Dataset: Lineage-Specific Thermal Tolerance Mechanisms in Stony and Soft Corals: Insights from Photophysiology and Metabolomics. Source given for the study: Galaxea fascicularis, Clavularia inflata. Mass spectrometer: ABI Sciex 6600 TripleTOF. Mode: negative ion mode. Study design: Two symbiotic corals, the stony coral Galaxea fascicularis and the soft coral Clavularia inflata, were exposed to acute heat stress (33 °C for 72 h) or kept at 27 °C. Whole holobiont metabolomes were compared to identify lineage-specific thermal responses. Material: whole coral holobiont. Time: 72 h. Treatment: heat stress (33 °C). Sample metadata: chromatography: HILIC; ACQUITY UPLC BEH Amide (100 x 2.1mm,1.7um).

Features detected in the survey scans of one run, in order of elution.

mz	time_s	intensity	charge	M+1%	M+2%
836.496	49	5.9e6	1	52	-
117.929	49	5.4e6	-	-	-
793.491	49	4.5e6	1	49	-
185.010	49	3.2e6	-	-	-
261.186	49	3.1e6	-	-	-
87.009	49	3.0e6	-	-	-
858.498	49	2.7e6	-	-	-
1047.713	49	2.7e6	1	93	-
112.999	49	2.6e6	-	-	-
856.486	49	2.4e6	1	82	-
169.087	49	2.2e6	-	-	-
208.062	49	2.1e6	-	-	-
102.010	49	1.9e6	-	-	-
104.025	49	1.4e6	-	-	-
311.187	49	1.4e6	-	-	-
72.993	49	1.3e6	-	-	-
145.016	49	1.3e6	-	-	-
189.067	49	1.3e6	-	-	-
107.025	49	1.0e6	-	-	-
492.370	49	1.0e6	-	-	-
831.476	50	6.9e6	1	64	-
90.010	50	6.8e6	-	-	-
445.309	50	6.7e6	1	32	-
830.470	50	6.2e6	-	-	-
1023.713	50	5.4e6	1	58	-
838.512	50	4.3e6	-	-	-
121.004	50	4.0e6	-	-	-
1021.698	50	4.0e6	-	-	-
112.004	50	3.7e6	-	-	-
795.506	50	3.1e6	-	-	-
343.228	50	2.7e6	-	-	-
853.511	50	2.6e6	-	-	-
855.526	50	2.4e6	-	-	-
537.307	50	2.1e6	-	-	-
551.252	50	2.0e6	-	-	-
337.104	50	1.7e6	-	-	-
827.495	50	9.2e6	-	-	-
812.494	50	9.1e6	1	57	-
375.291	50	8.8e6	1	24	-
247.170	50	8.1e6	-	-	-
769.489	50	6.2e6	-	-	-
805.462	50	5.8e6	1	62	-
511.291	50	4.2e6	-	-	-
273.222	50	3.9e6	-	-	-
210.023	50	3.2e6	-	-	-
771.503	50	2.8e6	-	-	-
253.093	50	2.6e6	-	-	-
419.207	50	1.9e6	-	-	-
321.244	50	1.9e6	-	-	-
814.512	50	1.7e6	-	-	-
808.475	50	1.5e6	-	-	-
349.238	50	1.4e6	-	-	-
429.277	51	7.0e6	1	20	-
341.212	51	3.9e6	-	-	-
295.301	51	3.0e6	-	-	-
212.002	51	2.5e6	-	-	-
1173.756	51	2.5e6	-	-	-
554.272	51	2.1e6	-	-	-
1171.744	51	2.0e6	-	-	-
118.927	51	1.9e6	-	-	-
135.012	51	1.9e6	-	-	-
1017.524	51	1.5e6	-	-	-
231.016	51	1.1e6	-	-	-
103.015	52	9.6e6	-	-	-
128.968	52	8.7e6	-	-	-
118.005	52	7.7e6	-	-	-
129.056	52	7.6e6	-	-	-
99.020	52	7.4e6	-	-	-
418.263	52	5.9e6	-	-	-
199.170	52	4.7e6	-	-	-
531.219	52	3.6e6	1	45	-
281.285	52	3.3e6	-	-	-
327.291	52	2.8e6	-	-	-
113.024	52	2.1e6	-	-	-
857.543	52	2.1e6	-	-	-
415.180	52	2.0e6	-	-	-
843.524	52	1.9e6	-	-	-
227.165	52	1.5e6	-	-	-
172.843	52	1.3e6	-	-	-
99.926	52	1.2e6	-	-	-
181.052	52	1.0e6	-	-	-
829.512	52	7.5e6	1	54	30
401.246	52	6.8e6	1	27	-
392.248	52	6.6e6	-	-	-
391.286	52	4.6e6	-	-	-
793.515	52	4.3e6	-	-	-
835.561	52	3.1e6	-	-	-
572.417	52	3.0e6	-	-	-
253.254	52	1.5e6	-	-	-
460.283	52	1.2e6	-	-	-
379.286	52	1.0e6	-	-	-
997.557	53	4.8e6	-	-	-
409.296	53	3.6e6	-	-	-
439.180	53	3.2e6	-	-	-
709.433	53	3.2e6	1	47	-
323.223	53	2.4e6	-	-	-
425.328	53	2.2e6	-	-	-
170.011	53	1.3e6	-	-	-
325.202	54	4.0e6	-	-	-
847.400	54	2.8e6	1	43	98
976.686	54	1.9e6	-	-	-
142.917	54	4.3e6	-	-	-
462.372	54	3.8e6	-	-	-
879.390	54	2.1e6	-	-	-
507.168	55	4.9e6	1	31	-
140.919	55	3.5e6	-	-	-
881.393	55	2.6e6	-	-	-
789.357	55	2.1e6	-	-	-
295.119	55	8.8e5	-	-	-
666.323	56	4.9e6	-	-	-
668.319	56	4.5e6	-	-	-
321.987	56	3.9e6	-	-	-
176.850	56	3.9e6	-	-	-
533.231	56	1.8e6	-	-	-
865.398	56	1.2e6	-	-	-
179.844	56	8.1e6	-	-	-
159.835	56	1.8e6	-	-	-
181.842	57	7.0e6	-	-	-
175.872	57	5.0e6	-	-	-
505.170	57	4.7e6	1	41	-
638.327	57	3.8e6	-	-	-
319.989	57	3.0e6	-	-	-
241.767	57	2.6e6	-	-	-
493.065	57	1.4e6	-	-	-
471.170	57	1.4e6	-	-	-
652.343	58	7.0e6	1	41	105
179.867	58	5.0e6	-	-	-
640.326	58	3.8e6	-	-	-
182.840	58	2.4e6	-	-	-
491.067	58	1.5e6	-	-	-
198.799	58	3.2e6	-	-	-
269.981	58	1.7e6	-	-	-
242.749	59	7.5e6	-	-	-
236.756	59	6.2e6	-	-	-
243.765	59	4.5e6	-	-	-
696.369	59	3.9e6	1	34	91
463.189	59	2.8e6	-	-	-
461.191	59	2.7e6	-	-	-
198.006	59	2.0e6	-	-	-
845.497	59	1.7e6	-	-	-
200.797	59	1.7e6	-	-	-
170.011	59	1.2e6	-	-	-
684.352	59	3.3e6	-	-	-
245.763	59	2.7e6	-	-	-
830.478	59	2.1e6	-	-	-
267.983	59	1.8e6	-	-	-
196.801	59	1.8e6	-	-	-
417.147	59	1.1e6	-	-	-
682.354	60	3.3e6	-	-	-
172.918	60	1.4e6	-	-	-
882.394	60	1.3e6	-	-	-
864.540	61	8.0e6	-	-	-
843.499	61	1.8e6	-	-	-
791.358	61	1.3e6	-	-	-
862.541	61	7.1e6	1	53	-
463.379	61	1.9e6	-	-	-
656.320	61	1.9e6	-	-	-
463.226	61	1.7e6	-	-	-
808.477	61	1.0e6	-	-	-
831.482	61	1.0e6	-	-	-
588.412	62	8.2e6	1	44	-
267.197	62	6.6e6	1	23	-
381.265	62	4.9e6	1	31	-
595.422	62	3.6e6	-	-	-
385.259	62	2.6e6	-	-	-
832.477	62	2.5e6	-	-	-
850.524	62	2.0e6	-	-	-
193.000	62	1.3e6	-	-	-
610.296	62	1.1e6	-	-	-
710.435	62	9.2e5	-	-	-
164.010	62	9.0e5	-	-	-
393.301	63	4.9e6	-	-	-
320.231	63	3.6e6	-	-	-
407.207	63	2.6e6	-	-	-
507.186	63	2.1e6	-	-	-
299.202	63	1.9e6	-	-	-
414.167	63	1.9e6	-	-	-
523.258	63	1.9e6	-	-	-
263.165	63	1.9e6	-	-	-
1070.559	63	1.5e6	-	-	-
256.236	63	1.4e6	-	-	-
170.046	63	1.3e6	-	-	-
277.181	63	1.3e6	-	-	-
206.004	63	1.0e6	-	-	-
229.002	63	9.4e6	-	-	-
291.197	63	8.0e6	1	25	-
91.030	63	7.5e6	-	-	-
293.212	63	6.5e6	-	-	-
359.223	63	4.7e6	1	20	-
997.556	63	4.2e6	-	-	-
434.258	63	3.6e6	-	-	-
318.216	63	3.0e6	1	30	-
313.181	63	2.1e6	-	-	-
911.499	63	2.1e6	-	-	-
768.599	63	1.9e6	-	-	-
377.197	63	1.7e6	-	-	-
462.299	63	1.5e6	-	-	-
558.402	63	1.5e6	-	-	-
161.011	63	1.2e6	-	-	-
607.381	63	1.2e6	-	-	-
970.528	63	1.2e6	-	-	-
612.295	63	9.2e5	-	-	-
337.239	64	9.7e6	1	26	-
417.241	64	8.2e6	-	-	-
273.186	64	3.2e6	-	-	-
281.249	64	2.8e6	-	-	-
277.217	64	1.9e6	-	-	-
136.015	64	1.8e6	-	-	-
227.202	64	1.7e6	-	-	-
580.362	64	1.6e6	-	-	-
107.025	64	1.4e6	-	-	-
256.058	64	1.4e6	-	-	-
361.238	64	1.1e6	-	-	-
144.032	64	1.1e6	-	-	-
85.030	64	1.0e6	-	-	-
115.040	64	1.0e6	-	-	-
312.226	64	9.2e5	-	-	-
783.619	65	3.1e6	-	-	-
279.233	65	2.2e6	-	-	-
122.036	65	1.9e6	-	-	-
167.108	65	1.8e6	-	-	-
297.244	65	1.6e6	-	-	-
107.036	65	1.3e6	-	-	-
751.555	65	1.3e6	-	-	-
323.223	65	9.3e5	-	-	-
118.965	65	7.8e5	-	-	-
196.063	65	7.6e5	-	-	-
103.015	65	8.9e6	-	-	-
295.228	65	8.8e6	1	23	-
128.967	65	8.0e6	-	-	-
315.197	65	6.7e6	1	24	-
303.233	65	6.4e6	1	21	-
885.483	65	5.6e6	1	44	27
509.241	65	3.0e6	-	-	-
572.417	65	1.6e6	-	-	-
182.010	65	1.3e6	-	-	-
447.203	65	1.2e6	-	-	-
212.056	65	1.1e6	-	-	-
950.670	66	5.5e6	-	-	-
152.996	66	2.1e6	-	-	-
111.020	66	1.9e6	-	-	-
118.927	66	1.9e6	-	-	-
287.165	66	1.9e6	-	-	-
271.207	66	1.7e6	-	-	-
269.191	66	1.4e6	-	-	-
109.041	66	1.3e6	-	-	-
461.340	66	1.3e6	-	-	-
324.039	66	1.2e6	-	-	-
999.560	66	1.1e6	-	-	-
339.218	67	7.6e6	1	23	-
837.482	67	6.1e6	-	-	-
347.259	67	4.3e6	-	-	-
89.014	67	4.3e6	-	-	-
209.118	67	3.3e6	-	-	-
835.467	67	3.1e6	-	-	-
283.264	67	2.5e6	-	-	-
447.325	67	2.2e6	-	-	-
229.058	67	1.4e6	-	-	-
490.256	67	1.3e6	-	-	-
367.216	67	1.3e6	-	-	-
128.967	67	8.1e6	-	-	-
134.000	67	6.7e6	-	-	-
79.957	67	3.7e6	-	-	-
130.041	67	3.4e6	-	-	-
188.398	67	3.2e6	-	-	-
507.207	67	2.2e6	-	-	-
1132.838	67	2.1e6	-	-	-
136.999	67	1.3e6	-	-	-
80.965	68	4.2e6	-	-	-
391.228	68	3.1e6	-	-	-
632.457	68	2.8e6	-	-	-
227.165	68	2.5e6	-	-	-
102.010	68	1.8e6	-	-	-
97.029	68	1.7e6	-	-	-
159.031	68	1.6e6	-	-	-
185.010	68	1.6e6	-	-	-
119.036	68	1.4e6	-	-	-
797.547	69	4.6e6	-	-	-
838.486	69	3.7e6	-	-	-
375.218	69	3.0e6	-	-	-
487.280	69	3.0e6	-	-	-
127.974	69	1.8e6	-	-	-
182.047	69	1.6e6	-	-	-
129.019	69	1.6e6	-	-	-
99.926	69	1.4e6	-	-	-
839.497	69	6.1e6	1	45	-
165.989	69	3.3e6	-	-	-
101.318	69	2.8e6	-	-	-
251.165	69	2.4e6	-	-	-
429.278	69	2.2e6	-	-	-
806.516	69	2.0e6	-	-	-
78.959	69	2.0e6	-	-	-
137.995	69	1.8e6	-	-	-
594.341	69	1.6e6	-	-	-
80.002	69	1.4e6	-	-	-
406.316	70	4.9e6	-	-	-
951.673	70	3.6e6	-	-	-
665.394	70	3.5e6	-	-	-
817.511	70	3.0e6	-	-	-
772.521	70	2.6e6	-	-	-
279.197	70	2.1e6	-	-	-
348.262	70	1.8e6	-	-	-
100.999	71	7.4e6	-	-	-
117.021	71	5.0e6	-	-	-
813.483	71	4.9e6	1	65	-
184.993	71	4.1e6	-	-	-
726.553	71	3.6e6	-	-	-
114.934	71	3.1e6	-	-	-
84.830	71	2.7e6	-	-	-
798.550	71	2.4e6	-	-	-
969.523	71	2.2e6	-	-	-
104.025	71	1.9e6	-	-	-
815.498	71	6.9e6	-	-	-
101.321	71	5.8e6	-	-	-
199.134	71	5.7e6	-	-	-
150.998	71	4.3e6	-	-	-
588.448	71	2.3e6	-	-	-
129.970	71	1.8e6	-	-	-
841.509	71	1.3e6	-	-	-
819.530	72	7.1e6	1	51	-
783.531	73	4.4e6	1	59	-
811.467	73	1.3e6	-	-	-
117.929	73	6.3e6	-	-	-
106.005	73	4.7e6	-	-	-
124.999	73	2.5e6	-	-	-
141.021	73	2.4e6	-	-	-
107.036	73	2.1e6	-	-	-
85.166	73	1.6e6	-	-	-
205.000	74	9.5e6	-	-	-
980.717	74	7.0e6	1	67	-
795.518	74	5.5e6	1	27	-
172.025	74	4.1e6	-	-	-
124.972	74	3.0e6	-	-	-
208.000	74	2.8e6	-	-	-
99.020	75	9.0e6	-	-	-
491.187	75	5.3e6	-	-	-
966.702	75	4.8e6	1	69	-
167.108	75	4.1e6	-	-	-
805.513	75	3.1e6	-	-	-
313.181	75	3.0e6	-	-	-
391.180	75	2.1e6	-	-	-
91.030	75	9.7e6	-	-	-
84.830	75	5.0e6	-	-	-
265.181	75	4.5e6	-	-	-
816.501	75	3.8e6	-	-	-
131.036	75	3.4e6	-	-	-
115.040	75	2.2e6	-	-	-
938.669	75	2.1e6	1	50	-
777.483	75	1.5e6	-	-	-
80.002	75	1.1e6	-	-	-
106.041	76	9.7e6	-	-	-
771.518	76	5.6e6	-	-	-
952.685	76	4.2e6	1	57	38
110.000	76	2.5e6	-	-	-
462.298	76	2.0e6	-	-	-
785.451	76	1.6e6	-	-	-
357.207	76	1.1e6	-	-	-
151.026	76	9.7e5	-	-	-
304.812	76	9.0e5	-	-	-
99.926	76	8.7e5	-	-	-
477.172	77	7.7e6	1	32	-
331.192	77	6.9e6	-	-	-
303.160	77	2.6e6	-	-	-
790.486	77	2.3e6	-	-	-
625.269	77	2.2e6	-	-	-
88.004	77	2.1e6	-	-	-
293.176	77	1.4e6	-	-	-
169.052	77	9.7e5	-	-	-
151.015	77	9.4e5	-	-	-
188.002	77	9.3e5	-	-	-
158.000	77	7.7e5	-	-	-
157.015	77	5.8e5	-	-	-
387.148	77	5.5e6	1	24	-
389.164	77	3.9e6	-	-	-
140.986	77	3.5e6	-	-	-
924.654	77	2.3e6	1	52	-
124.040	77	2.2e6	-	-	-
178.051	77	1.1e6	-	-	-
128.035	77	9.9e5	-	-	-
83.001	77	9.8e5	-	-	-
147.031	77	9.6e5	-	-	-
139.040	77	9.6e5	-	-	-
319.228	78	3.8e6	1	24	-
84.942	78	2.4e6	-	-	-
712.537	78	2.3e6	-	-	-
102.010	78	2.3e6	-	-	-
85.166	78	2.1e6	-	-	-
779.499	78	1.8e6	-	-	-
133.016	78	1.4e6	-	-	-
295.192	78	1.1e6	-	-	-
662.342	78	1.0e6	-	-	-
150.056	78	9.9e5	-	-	-
487.306	78	8.7e5	-	-	-
467.278	78	8.4e5	-	-	-
740.456	78	6.7e5	-	-	-
236.990	79	4.8e6	-	-	-
789.483	79	4.6e6	-	-	-
561.420	79	3.8e6	-	-	-
363.231	79	3.5e6	-	-	-
563.230	79	3.5e6	1	46	-
